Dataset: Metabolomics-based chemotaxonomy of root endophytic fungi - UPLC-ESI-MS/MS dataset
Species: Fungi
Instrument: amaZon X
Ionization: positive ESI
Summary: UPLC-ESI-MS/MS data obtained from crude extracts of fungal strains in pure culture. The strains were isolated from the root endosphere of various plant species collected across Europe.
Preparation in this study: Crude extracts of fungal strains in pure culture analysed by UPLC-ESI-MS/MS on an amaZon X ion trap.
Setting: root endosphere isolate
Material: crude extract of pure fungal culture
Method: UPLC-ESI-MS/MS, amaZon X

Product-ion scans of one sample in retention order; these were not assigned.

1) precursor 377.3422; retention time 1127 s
361.2173[19.3], 348.0096[10.0], 293.1948[7.6], 253.1685[13.1], 252.1497[19.5], 251.1639[100.0], 249.1675[10.2], 197.0963[8.8], 171.1117[24.2], 157.1192[11.5]

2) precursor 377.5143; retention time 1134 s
361.2851[32.5], 293.2725[21.4], 253.1777[18.6], 252.1534[25.1], 251.1439[100.0], 249.1526[15.8], 197.0957[16.6], 195.0871[14.0], 171.0856[20.3], 157.0329[22.7]

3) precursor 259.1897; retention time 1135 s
250.1467[19.9], 244.9329[16.8], 235.7819[100.0], 230.0875[22.7], 228.8967[14.1], 213.0202[47.1], 200.9898[14.6], 188.1469[18.6], 173.9160[98.4], 142.9906[21.0]

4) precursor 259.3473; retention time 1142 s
257.8340[10.4], 245.8344[12.9], 241.7644[100.0], 239.9479[12.9], 239.7786[40.5], 236.8716[90.1], 235.7733[34.8], 213.9365[30.4], 213.0533[54.8], 187.2088[10.4]

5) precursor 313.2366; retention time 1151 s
296.2636[82.3], 257.1741[68.8], 253.2553[45.8], 247.1359[97.2], 240.0890[41.7], 238.9928[100.0], 237.2168[33.2], 153.1426[46.1], 117.1280[50.0], 112.1151[42.7]

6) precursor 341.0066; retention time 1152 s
314.3657[49.8], 304.9962[58.7], 297.1168[46.9], 295.8657[49.2], 283.2138[55.1], 267.7719[56.8], 265.2432[100.0], 264.9913[81.9], 256.9907[44.9], 109.1353[66.5]

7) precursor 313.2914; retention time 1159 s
295.1897[100.0], 292.2493[63.7], 266.1727[82.8], 257.1258[48.5], 237.1467[48.4], 221.1834[52.8], 215.1443[42.8], 171.9907[60.0], 151.1400[70.7], 125.1591[50.9]

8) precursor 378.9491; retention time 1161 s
309.1780[63.1], 295.1997[94.5], 255.1657[70.7], 253.2345[100.0], 251.1492[64.6], 239.0769[57.4], 197.0842[46.5], 171.2136[70.3], 170.9941[52.5], 157.1874[76.2]

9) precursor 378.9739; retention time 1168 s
346.1160[20.3], 334.1399[21.3], 309.2392[55.1], 295.1656[23.3], 293.2255[31.1], 253.1972[100.0], 239.1232[23.7], 225.1156[22.0], 171.0691[44.4], 159.1575[47.4]
